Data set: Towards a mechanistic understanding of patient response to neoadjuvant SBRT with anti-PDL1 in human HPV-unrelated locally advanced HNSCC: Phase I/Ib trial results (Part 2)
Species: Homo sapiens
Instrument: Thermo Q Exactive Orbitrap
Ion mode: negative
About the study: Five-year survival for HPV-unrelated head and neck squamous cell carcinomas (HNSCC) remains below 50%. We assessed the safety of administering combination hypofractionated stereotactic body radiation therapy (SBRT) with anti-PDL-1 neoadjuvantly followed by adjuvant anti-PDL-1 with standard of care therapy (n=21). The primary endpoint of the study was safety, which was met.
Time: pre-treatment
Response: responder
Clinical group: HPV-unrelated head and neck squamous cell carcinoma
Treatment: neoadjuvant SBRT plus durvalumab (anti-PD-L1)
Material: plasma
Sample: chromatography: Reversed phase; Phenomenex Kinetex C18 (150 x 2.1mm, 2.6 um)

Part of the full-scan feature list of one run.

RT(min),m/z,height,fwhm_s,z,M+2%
2.35,172.051,9.4e4,23,-,-
2.35,179.035,6.6e4,20,-,-
2.35,147.019,5.9e4,18,-,-
2.35,174.049,4.2e4,2,-,-
2.35,253.809,4.0e4,23,-,-
2.35,268.059,3.6e4,8,-,-
2.35,817.580,3.0e4,4,-,-
2.35,238.073,2.9e4,3,-,-
2.35,239.032,2.9e4,5,-,-
2.35,227.068,1.6e5,29,-,-
2.35,236.069,1.3e5,28,-,-
2.35,196.026,1.3e5,23,-,-
2.35,201.052,1.2e5,23,-,-
2.35,197.046,1.1e5,28,-,-
2.35,176.057,1.1e5,24,-,-
2.35,148.038,1.1e5,23,-,-
2.35,214.073,1.1e5,26,-,-
2.35,181.026,1.0e5,22,-,-
2.35,215.032,1.0e5,22,-,-
2.35,144.039,9.6e4,23,-,-
2.35,467.286,9.5e4,21,1,-
2.35,305.197,9.0e4,9,-,-
2.35,240.064,8.5e4,6,-,-
2.35,238.048,8.4e4,20,-,-
2.35,171.018,6.8e4,23,-,-
2.35,212.068,6.6e4,25,-,-
2.35,243.063,6.5e4,16,-,-
2.35,175.044,6.2e4,23,-,-
2.35,194.034,6.2e4,16,-,-
2.35,161.033,6.1e4,14,-,-
2.35,198.053,5.9e4,20,-,-
2.35,189.052,5.9e4,19,-,-
2.35,262.085,5.8e4,19,-,-
2.35,264.064,5.8e4,26,-,-
2.35,174.017,5.7e4,18,-,-
2.35,93.044,5.4e4,31,-,-
2.35,159.041,5.1e4,36,-,-
2.35,192.052,4.9e4,20,-,-
2.35,227.032,4.9e4,24,-,-
2.35,193.039,4.8e4,12,-,-
2.35,253.084,4.6e4,29,-,-
2.35,261.064,4.6e4,4,-,-
2.35,249.053,4.4e4,17,-,-
2.35,185.070,4.3e4,20,-,-
2.35,236.057,4.3e4,23,-,-
2.35,228.088,4.2e4,19,-,-
2.35,263.080,3.9e4,22,-,-
2.35,249.089,3.9e4,35,-,-
2.35,162.053,3.8e4,24,-,-
2.35,117.032,3.8e4,24,-,-
2.35,110.023,3.7e4,22,-,-
2.35,247.048,3.6e4,11,-,-
2.35,149.082,3.5e4,2,-,-
2.35,178.036,3.5e4,19,-,-
2.35,247.073,3.3e4,4,-,-
2.35,166.025,3.1e4,11,-,-
2.35,150.041,2.9e4,4,-,-
2.36,220.037,5.9e4,18,-,-
2.36,218.068,4.6e4,25,-,-
2.36,173.029,3.5e4,27,-,-
2.36,175.036,3.3e4,5,-,-
2.36,277.096,3.3e4,18,-,-
2.36,262.048,3.1e4,3,-,-
2.36,242.079,3.0e4,5,-,-
2.37,162.049,6.7e4,26,-,-
2.37,215.057,3.7e4,3,-,-
2.37,116.012,3.1e4,11,-,-
2.37,164.057,2.9e4,5,-,-
2.38,187.081,3.1e4,7,-,-
2.38,114.018,2.8e4,2,-,-
2.39,297.047,1.3e5,1,-,-
2.40,250.048,6.0e4,28,-,-
2.40,124.027,3.5e4,9,-,-
2.40,198.061,2.9e4,25,-,-
2.40,254.043,2.8e4,2,-,-
2.40,212.021,2.6e4,3,-,-
2.40,193.051,2.5e4,6,-,-
2.40,120.032,2.3e4,5,-,-
2.40,761.582,2.7e4,4,-,-
2.41,857.519,4.0e4,4,-,-
2.41,103.013,3.5e4,8,-,-
2.41,91.005,2.8e4,9,-,-
2.42,391.305,4.9e4,11,-,-
2.42,117.044,4.3e4,95,-,-
2.42,204.088,4.0e4,45,-,-
2.42,817.579,3.5e4,4,1,-
2.42,236.032,2.8e4,4,-,-
2.42,137.993,2.4e4,3,-,-
2.45,150.041,2.6e4,4,-,-
2.45,154.027,1.3e5,14,-,-
2.45,174.049,3.1e4,5,-,-
2.46,134.071,1.0e5,96,-,-
2.46,151.014,3.2e4,5,-,-
2.46,148.070,3.0e4,4,-,-
2.46,164.057,2.6e4,7,-,-
2.46,139.050,2.5e4,2,-,-
2.47,181.015,2.4e4,8,-,-
2.47,114.018,2.1e4,7,-,-
2.47,172.014,2.1e4,3,-,-
2.47,127.016,2.7e4,3,-,-
2.47,194.021,2.6e4,5,-,-
2.48,198.065,2.3e4,5,-,-
2.48,251.201,9.1e4,2,-,-
2.50,197.065,2.6e4,27,-,-
2.51,500.278,3.4e4,6,-,-
2.52,127.015,2.7e4,7,-,-
2.52,170.058,2.4e4,3,-,-
2.53,122.071,2.0e4,2,-,-
2.54,607.512,8.1e4,2,-,-
2.54,191.020,2.8e4,13,-,-
2.55,327.233,1.2e5,2,-,-
2.55,199.081,2.8e4,3,-,-
2.55,164.082,2.2e4,6,-,-
2.56,235.037,3.1e4,28,-,-
2.56,278.116,3.0e4,11,-,-
2.56,239.201,2.8e4,1,-,-
2.56,256.059,2.3e4,11,-,-
2.56,198.065,2.3e4,7,-,-
2.56,255.100,2.2e4,3,-,-
2.56,170.071,2.1e4,4,-,-
2.56,391.316,5.5e4,2,-,-
2.56,279.111,3.4e4,14,-,-
2.56,174.049,3.1e4,5,-,-
2.56,844.606,2.8e4,8,-,-
2.56,268.059,2.4e4,10,-,-
2.56,172.014,2.3e4,5,-,-
2.57,139.014,2.9e4,5,-,-
2.57,91.005,2.7e4,4,-,-
2.59,166.025,3.0e4,6,-,-
2.60,127.016,2.7e4,8,-,-
2.60,193.039,2.6e4,8,-,-
2.60,291.075,2.4e4,4,-,-
2.61,179.020,3.5e4,5,-,-
2.61,150.041,2.5e4,5,-,-
2.61,279.075,2.5e4,3,-,-
2.61,112.014,2.5e4,4,-,-
2.61,141.030,2.3e4,6,-,-
2.61,157.027,3.5e4,14,-,-
2.61,122.022,3.3e4,8,-,-
2.61,215.104,2.8e4,4,-,-
2.61,170.071,2.8e4,3,-,-
2.61,173.029,2.8e4,2,-,-
2.61,291.111,2.8e4,3,-,-
2.61,247.073,2.5e4,19,-,-
2.61,237.064,2.4e4,4,-,-
2.61,164.057,2.4e4,10,-,-
2.61,122.071,2.3e4,9,-,-
2.61,761.582,2.3e4,4,-,-
2.63,840.576,2.5e4,3,-,-
2.64,172.070,3.8e4,9,-,-
2.64,277.095,3.1e4,4,-,-
2.64,255.100,2.8e4,6,-,-
2.64,174.005,2.6e4,7,-,-
2.64,228.100,2.3e4,3,-,-
2.64,476.278,5.9e4,5,-,-
2.64,136.998,3.1e4,6,-,-
2.64,127.016,2.7e4,5,-,-
2.64,100.022,2.6e4,1,-,-
2.64,124.027,2.4e4,6,-,-
2.64,104.000,2.3e4,2,-,-
2.65,176.093,2.3e4,4,-,-
2.65,87.007,1.9e4,2,-,-
2.66,557.497,8.8e4,1,-,-
2.66,188.046,2.6e4,3,-,-
2.66,209.046,2.5e4,9,-,-
2.66,558.500,5.2e4,1,-,-
2.66,114.018,2.7e4,15,-,-
2.67,885.550,1.0e5,15,-,-
2.68,193.039,2.3e4,8,-,-
2.69,240.052,2.5e4,3,-,-
2.69,262.048,2.5e4,2,-,-
2.69,157.027,2.4e4,7,-,-
2.69,265.059,2.2e4,3,-,-
2.69,279.075,2.1e4,4,-,-
2.69,231.042,2.0e4,3,-,-
2.69,193.072,1.7e4,5,-,-
2.69,349.205,6.1e4,2,-,-
2.69,194.021,2.3e4,3,-,-
2.69,278.079,2.1e4,4,-,-
2.69,268.059,1.7e4,3,-,-
2.71,226.061,2.1e4,5,-,-
2.71,198.065,2.0e4,3,-,-
2.72,172.034,2.2e4,3,-,-
2.73,114.008,8.0e4,3,-,-
2.75,108.032,1.8e4,2,-,-
2.75,134.893,1.3e5,1,-,-
2.75,375.221,9.0e4,2,-,-
2.75,325.238,7.8e4,1,-,-
2.75,315.209,6.7e4,1,-,-
2.75,325.184,2.3e4,3,-,-
2.75,214.048,2.1e4,3,-,-
2.75,175.036,2.1e4,4,-,-
2.76,445.332,7.4e4,3,-,-
2.76,100.022,1.8e4,6,-,-
2.76,110.023,1.7e4,6,-,-
2.76,114.008,1.0e5,5,-,-
2.76,173.070,2.7e4,15,-,-
2.76,127.015,2.6e4,10,-,-
2.76,277.095,2.4e4,4,-,-
2.76,111.055,2.0e4,5,-,-
2.78,236.032,1.7e4,3,-,-
2.79,92.013,2.4e4,12,-,-
2.79,198.065,2.0e4,3,-,-
2.79,279.075,1.6e4,3,-,-
2.80,104.000,2.3e4,11,-,-
2.80,110.043,2.2e4,5,-,-
2.80,228.064,2.0e4,2,-,-
2.80,886.553,5.4e4,5,-,-
2.80,761.581,3.7e4,10,-,-
2.80,172.070,3.6e4,9,-,-
2.80,253.809,3.6e4,17,-,-
2.80,278.079,2.4e4,7,-,-
2.80,835.534,2.3e4,3,-,-
2.80,164.082,2.3e4,7,-,-
2.80,125.054,2.3e4,5,-,-
2.80,122.071,2.2e4,10,-,-
2.80,366.268,2.2e4,3,-,-
2.80,291.111,2.1e4,3,-,-
2.80,186.054,2.0e4,3,-,-
2.81,236.057,2.2e4,5,-,-
2.82,203.068,2.1e4,3,-,-
2.83,305.248,9.0e4,2,-,-
2.83,255.100,1.9e4,3,-,-
2.85,174.049,2.6e4,4,-,-
2.85,88.005,2.0e4,4,-,-
2.86,122.022,2.7e4,10,-,-
2.86,141.029,2.7e4,4,-,-
2.86,198.061,2.0e4,4,-,-
2.87,106.027,4.3e4,18,-,-
2.87,198.029,2.9e4,12,-,-
2.87,268.095,2.4e4,4,-,-
2.87,168.019,2.3e4,8,-,-
2.87,238.073,2.2e4,3,-,-
2.89,157.027,2.8e4,12,-,-
2.90,103.029,1.9e4,5,-,-
2.91,166.025,2.7e4,5,-,-
2.91,149.054,2.2e4,4,-,-
2.91,533.406,1.3e5,3,1,-
2.91,365.264,1.3e5,3,1,-
2.91,283.264,1.1e5,12,-,-
2.91,177.077,7.9e4,51,-,-
2.91,162.066,7.6e4,97,-,-
2.91,519.390,5.4e4,9,-,-
2.91,840.576,5.0e4,8,-,-
2.91,844.606,4.1e4,6,-,-
2.91,818.589,3.4e4,24,-,-
2.91,191.093,2.5e4,7,-,-
2.92,802.560,4.8e4,5,-,-
2.92,861.549,4.7e4,13,-,-
2.92,311.168,4.1e4,24,-,-
2.92,278.116,2.9e4,13,-,-
2.92,288.778,2.8e4,5,-,-
2.92,268.059,2.6e4,6,-,-
2.92,199.081,2.5e4,7,-,-
2.92,139.014,2.2e4,6,-,-
2.93,179.023,3.1e4,14,-,-
2.93,173.029,2.9e4,6,-,-
2.93,193.051,2.6e4,8,-,-
2.93,203.068,2.6e4,5,-,-
2.93,110.043,2.5e4,2,-,-
2.93,255.100,2.5e4,3,-,-
2.93,254.116,2.3e4,4,-,-
2.93,215.057,2.2e4,7,-,-
2.95,145.022,2.7e4,14,-,-
2.95,158.911,3.2e4,3,-,-
2.95,174.049,2.8e4,5,-,-
2.95,209.046,2.8e4,11,-,-
2.95,174.017,2.8e4,7,-,-
2.95,104.000,2.6e4,4,-,-
2.95,279.075,2.3e4,5,-,-
2.95,141.029,2.3e4,4,-,-
2.95,226.061,2.1e4,2,-,-
2.96,114.008,1.3e5,5,-,-
2.96,147.006,2.9e4,17,-,-
2.96,117.032,2.7e4,8,-,-
2.96,88.005,2.5e4,6,-,-
2.96,127.016,2.5e4,2,-,-
2.98,311.295,4.8e4,4,-,-
2.98,255.063,3.0e4,33,-,-
2.98,114.018,2.7e4,8,-,-
2.99,198.029,2.8e4,7,-,-
3.00,179.020,3.0e4,15,-,-
3.00,116.011,2.8e4,4,-,-
3.00,152.009,2.7e4,2,-,-
3.00,137.009,2.6e4,4,-,-
3.00,175.037,2.5e4,4,-,-
3.00,178.036,2.4e4,11,-,-
3.00,168.019,2.2e4,4,-,-
3.00,164.082,2.1e4,3,-,-
3.01,114.008,1.1e5,2,-,-
3.01,174.054,3.2e4,11,-,-
3.01,198.065,2.8e4,7,-,-
3.01,173.029,2.5e4,3,-,-
3.01,199.044,2.4e4,3,-,-
3.03,231.042,2.6e4,7,-,-
3.03,188.093,1.0e5,51,-,-
3.03,185.082,9.5e4,51,-,-
3.03,227.104,7.6e4,14,-,-
3.03,279.111,5.4e4,4,-,-
3.03,367.261,4.5e4,14,-,-
3.03,277.096,3.6e4,6,-,-
3.03,215.104,3.4e4,17,-,-
3.03,157.027,3.4e4,11,-,-
3.03,276.100,3.3e4,8,-,-
3.03,291.111,3.3e4,11,-,-
3.03,226.061,3.3e4,3,-,-
3.03,148.070,3.1e4,43,-,-
3.03,265.148,3.1e4,8,-,-
3.03,214.109,3.0e4,2,-,-
3.03,247.073,2.9e4,12,-,-
3.03,122.054,2.9e4,36,-,-
3.03,186.030,2.8e4,9,-,-
3.03,188.033,2.6e4,5,-,-
3.03,239.032,2.1e4,4,-,-
3.04,114.008,1.2e5,8,-,-
3.04,162.053,3.0e4,16,-,-
3.04,127.016,2.6e4,4,-,-
3.04,139.050,2.4e4,3,-,-
3.04,191.020,2.2e4,3,-,-
3.04,209.046,2.4e4,5,-,-
3.05,417.340,6.1e4,1,-,-
3.05,291.210,4.3e4,2,-,-
3.05,87.007,2.6e4,2,-,-
3.05,205.026,2.5e4,3,-,-
3.06,374.281,6.1e4,1,-,-
3.06,136.890,4.3e4,2,-,-
3.06,188.045,2.5e4,23,-,-
3.06,236.057,2.7e4,8,-,-
3.07,268.059,3.1e4,8,-,-
3.07,279.075,2.7e4,4,-,-
3.07,175.037,2.1e4,4,-,-
3.08,181.039,4.6e4,45,-,-
3.08,174.049,2.9e4,3,-,-
3.09,537.489,7.6e4,2,-,-
3.09,127.016,3.0e4,5,-,-
3.09,158.911,2.7e4,18,-,-
3.09,509.361,4.4e4,15,-,-
3.09,199.081,2.7e4,3,-,-
3.10,134.893,1.4e5,2,-,-
3.10,400.297,6.7e4,1,-,-
3.10,319.222,5.1e4,1,-,-
3.10,88.005,2.5e4,9,-,-
3.10,122.022,2.4e4,3,-,-
3.10,90.016,2.3e4,3,-,-
3.10,200.045,2.2e4,2,-,-
3.10,131.023,2.4e4,4,-,-
3.11,154.027,1.5e5,36,-,-
3.11,179.023,3.6e4,15,-,-
3.11,228.063,3.3e4,16,-,-
3.12,172.014,2.3e4,10,-,-
3.12,197.070,1.9e4,4,-,-
3.13,198.061,2.5e4,8,-,-
3.13,170.071,2.5e4,3,-,-
3.13,194.021,2.5e4,3,-,-
3.13,164.057,2.5e4,11,-,-
3.13,289.096,2.4e4,1,-,-
3.13,160.910,2.3e4,6,-,-
3.14,325.184,3.5e4,9,-,-
3.14,816.575,3.3e4,9,-,-
3.14,840.576,3.0e4,3,-,-
3.14,203.068,2.8e4,5,-,-
3.14,238.073,2.6e4,3,-,-
3.14,188.033,2.5e4,6,-,-
3.14,173.029,2.7e4,8,-,-
3.14,124.027,2.5e4,8,-,-
3.14,186.030,2.3e4,6,-,-
3.15,174.005,2.8e4,5,-,-
3.15,214.060,2.5e4,3,-,-
3.15,180.018,2.3e4,5,-,-
3.16,307.264,9.2e4,2,-,-
3.16,155.001,2.8e4,7,-,-
3.17,114.008,1.2e5,5,-,-
3.17,213.041,2.9e4,21,-,-
3.17,127.016,2.7e4,2,-,-
3.17,125.054,2.4e4,3,-,-
3.17,215.057,2.3e4,5,-,-
3.17,224.045,2.2e4,6,-,-
3.18,238.073,2.1e4,3,-,-
3.21,534.409,3.3e4,9,-,-
3.21,276.064,2.0e4,2,-,-
3.22,509.361,3.0e4,3,-,-
3.22,87.007,1.9e4,4,-,-
3.22,146.071,1.4e5,97,-,-
3.22,391.316,2.9e4,9,-,-
3.22,224.045,2.3e4,3,-,-
3.23,269.248,6.4e4,3,-,-
3.24,194.021,2.7e4,8,-,-
3.24,212.021,2.3e4,4,-,-
3.25,114.008,1.3e5,7,-,-
3.25,198.061,4.1e4,17,-,-
3.25,96.031,4.1e4,24,-,-
3.25,147.019,4.0e4,34,-,-
3.25,268.059,3.6e4,12,-,-
3.25,213.041,3.5e4,29,-,-
3.25,137.009,3.3e4,29,-,-
3.25,181.015,2.7e4,3,-,-
3.25,186.053,2.7e4,15,-,-
3.25,174.005,2.4e4,7,-,-
3.25,197.070,2.4e4,6,-,-
3.25,175.049,2.4e4,5,-,-
